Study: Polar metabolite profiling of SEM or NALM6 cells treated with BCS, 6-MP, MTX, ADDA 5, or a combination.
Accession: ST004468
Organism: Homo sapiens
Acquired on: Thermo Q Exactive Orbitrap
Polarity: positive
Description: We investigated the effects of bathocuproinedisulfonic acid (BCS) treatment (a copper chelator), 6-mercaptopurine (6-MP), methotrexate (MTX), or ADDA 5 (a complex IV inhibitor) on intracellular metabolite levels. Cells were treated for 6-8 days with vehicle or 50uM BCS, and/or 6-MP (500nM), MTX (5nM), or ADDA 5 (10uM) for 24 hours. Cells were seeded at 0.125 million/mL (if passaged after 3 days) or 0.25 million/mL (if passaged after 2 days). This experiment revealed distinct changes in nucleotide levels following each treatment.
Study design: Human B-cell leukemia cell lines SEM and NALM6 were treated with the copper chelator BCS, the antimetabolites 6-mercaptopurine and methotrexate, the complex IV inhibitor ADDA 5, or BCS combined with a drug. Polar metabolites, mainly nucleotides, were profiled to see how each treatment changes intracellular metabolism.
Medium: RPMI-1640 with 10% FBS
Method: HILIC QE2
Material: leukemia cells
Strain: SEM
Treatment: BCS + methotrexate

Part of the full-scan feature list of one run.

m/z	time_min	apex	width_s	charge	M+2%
103.052	6.44	1.3e5	20	-	-
196.072	6.44	1.3e5	17	-	-
317.098	6.46	9.4e5	50	1	-
102.051	6.46	2.0e5	32	-	-
172.133	6.46	1.4e5	68	-	-
123.055	6.49	1.4e6	17	1	-
111.055	6.49	8.1e5	20	-	-
341.048	6.49	3.0e5	33	-	-
89.060	6.49	1.3e5	19	-	-
193.159	6.49	1.1e5	7	-	-
460.042	6.51	1.1e6	45	-	-
178.050	6.51	5.1e5	31	-	-
373.280	6.51	1.8e5	32	-	-
314.087	6.51	1.4e5	20	-	-
101.071	6.51	1.1e5	23	-	-
189.087	6.54	1.1e6	25	-	-
212.055	6.54	8.2e5	34	-	-
366.075	6.54	3.7e5	69	-	-
197.045	6.54	2.7e5	29	-	-
167.045	6.54	1.8e5	44	-	-
142.098	6.54	1.7e5	26	-	-
341.117	6.54	1.5e5	35	-	-
838.912	6.54	1.5e5	45	-	-
209.154	6.54	1.1e5	25	-	-
233.085	6.56	7.0e5	35	-	-
233.077	6.56	6.2e5	42	-	-
274.103	6.56	3.9e5	29	-	-
446.112	6.56	3.5e5	57	-	-
194.045	6.56	2.0e5	50	-	-
380.117	6.56	1.4e5	16	-	-
128.143	6.56	1.3e5	25	-	-
129.066	6.56	1.1e5	10	-	-
226.071	6.58	1.9e5	98	-	-
167.034	6.58	1.9e5	70	-	-
102.128	6.58	1.2e5	26	-	-
194.085	6.58	1.1e5	50	-	-
437.080	6.61	3.4e5	41	-	-
226.090	6.61	1.6e5	28	-	-
102.059	6.61	1.6e5	23	-	-
630.048	6.61	1.5e5	35	-	-
177.087	6.63	2.6e5	22	-	-
467.091	6.63	2.0e5	45	-	-
254.065	6.63	1.8e5	41	-	-
493.120	6.66	7.8e5	47	-	-
482.123	6.66	3.2e5	19	-	-
336.064	6.66	1.4e5	37	-	-
152.057	6.68	1.2e6	16	-	-
178.123	6.68	3.7e5	39	-	-
270.109	6.68	1.4e5	26	-	-
836.914	6.71	5.7e5	47	1	-
218.066	6.71	4.4e5	22	-	-
203.099	6.71	1.6e5	10	-	-
315.081	6.71	1.4e5	37	-	-
146.045	6.73	1.1e6	16	-	-
137.071	6.73	1.0e6	58	-	-
191.164	6.73	1.2e5	42	-	-
202.082	6.75	1.1e5	10	-	-
165.087	6.78	5.1e5	10	-	-
191.066	6.78	2.2e5	67	-	-
305.134	6.78	2.0e5	70	-	-
354.074	6.78	1.4e5	18	-	-
180.050	6.78	1.3e5	10	-	-
184.072	6.78	1.3e5	12	-	-
203.139	6.80	8.3e5	19	1	-
244.093	6.80	5.2e5	70	-	-
287.123	6.80	3.0e5	28	-	-
234.077	6.80	2.4e5	51	-	-
209.077	6.80	1.6e5	39	-	-
364.123	6.80	1.4e5	37	-	-
522.082	6.83	2.4e5	31	-	-
538.113	6.83	1.6e5	29	-	-
276.108	6.85	3.8e5	16	-	-
132.066	6.85	2.8e5	31	-	-
232.043	6.85	2.0e5	34	-	-
214.032	6.85	1.8e5	34	-	-
127.039	6.85	1.6e5	22	-	-
433.109	6.85	1.1e5	16	-	-
300.069	6.88	1.4e6	18	1	-
134.081	6.88	3.8e5	22	-	-
410.101	6.88	3.7e5	25	-	-
260.124	6.88	1.8e5	38	-	-
182.045	6.90	1.1e6	18	1	-
260.076	6.90	1.0e6	21	1	-
129.102	6.90	3.6e5	19	-	-
246.108	6.90	2.5e5	19	-	-
150.076	6.90	2.0e5	22	-	-
252.048	6.90	1.3e5	29	-	-
295.113	6.90	1.2e5	9	-	-
278.087	6.93	1.3e6	19	1	-
200.056	6.93	4.7e5	19	-	-
550.077	6.93	1.7e5	22	-	-
246.097	6.95	2.4e5	63	-	-
804.943	6.95	1.8e5	19	-	-
152.034	6.95	1.2e5	16	-	-
316.043	6.95	1.2e5	12	-	-
230.113	6.97	9.5e5	25	1	-
100.112	6.97	9.3e5	96	-	-
440.943	6.97	3.5e5	40	-	-
306.145	6.97	1.8e5	19	-	-
249.134	6.97	1.5e5	16	-	-
